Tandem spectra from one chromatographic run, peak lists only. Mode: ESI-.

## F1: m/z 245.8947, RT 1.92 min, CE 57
61.988 999
245.895 325
199.902 153
153.909 23
63.993 17
91.921 16
121.919 13

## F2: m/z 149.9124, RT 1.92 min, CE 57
103.920 999
61.988 49
87.925 25
103.940 18

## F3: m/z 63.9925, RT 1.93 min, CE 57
63.993 999

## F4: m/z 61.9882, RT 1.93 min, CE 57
61.988 999

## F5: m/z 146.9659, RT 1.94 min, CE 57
61.988 999
102.949 37
87.925 27
104.929 12
116.047 10

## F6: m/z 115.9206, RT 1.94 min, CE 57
115.921 999
99.926 998
71.237 78
62.650 72
54.158 69

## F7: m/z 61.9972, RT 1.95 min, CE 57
61.988 999

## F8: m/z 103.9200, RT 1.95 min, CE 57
103.920 999
87.925 78

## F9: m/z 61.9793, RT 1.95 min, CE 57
61.988 999

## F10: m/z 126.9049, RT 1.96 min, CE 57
126.905 999
61.156 13
50.293 11
97.574 11
96.219 10

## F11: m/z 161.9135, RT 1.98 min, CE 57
115.921 999
99.926 235
61.988 198
161.914 126
115.942 23
115.893 17

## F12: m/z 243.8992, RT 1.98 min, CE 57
61.988 999
243.899 338
197.906 156
103.920 53
151.913 29
89.926 21
215.920 21
119.924 14
105.924 12
105.919 11

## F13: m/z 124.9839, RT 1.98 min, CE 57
61.988 999
73.952 167
91.173 160
55.095 158
65.472 149
81.825 146

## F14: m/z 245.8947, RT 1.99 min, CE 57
61.988 999
245.895 302
199.902 140
153.909 21
91.921 21
63.992 14
121.919 11

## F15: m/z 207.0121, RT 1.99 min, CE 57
207.012 999
79.957 336
143.050 288
61.988 136
115.055 51
160.917 46
160.867 42
116.940 28
114.924 24
163.929 23

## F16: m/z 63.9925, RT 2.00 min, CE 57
63.993 999

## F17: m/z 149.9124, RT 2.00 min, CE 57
103.920 999
61.988 30
103.940 17
87.925 16
54.935 12
58.069 12
104.875 10

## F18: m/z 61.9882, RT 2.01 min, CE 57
61.988 999

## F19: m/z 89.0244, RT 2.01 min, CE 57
89.024 999
66.320 81

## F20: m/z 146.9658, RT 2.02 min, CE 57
61.988 999
102.949 28
87.925 27
123.946 16

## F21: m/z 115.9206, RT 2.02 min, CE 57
115.921 999
99.926 777
64.285 58
52.976 57
56.626 54

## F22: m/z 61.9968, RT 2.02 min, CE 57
61.988 999

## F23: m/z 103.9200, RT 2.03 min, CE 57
103.920 999
87.925 68
53.763 40
56.861 37

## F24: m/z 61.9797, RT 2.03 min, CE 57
61.988 999

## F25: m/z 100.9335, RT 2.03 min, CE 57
100.934 999
60.749 402
59.868 332

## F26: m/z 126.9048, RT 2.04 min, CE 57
126.905 999
83.993 13

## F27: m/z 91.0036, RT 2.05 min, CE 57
57.186 999

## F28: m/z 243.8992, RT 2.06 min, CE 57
61.988 999
243.899 449
197.907 194
103.920 46
215.920 24
151.914 24
89.926 23
105.926 17

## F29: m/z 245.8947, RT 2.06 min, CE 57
61.988 999
245.895 284
199.902 136
91.921 22
153.909 21
63.992 17
121.919 11

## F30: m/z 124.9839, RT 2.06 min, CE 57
61.988 999
72.810 332
69.173 311
79.187 271

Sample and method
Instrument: Thermo Q Exactive HF hybrid Orbitrap
Run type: blank
Data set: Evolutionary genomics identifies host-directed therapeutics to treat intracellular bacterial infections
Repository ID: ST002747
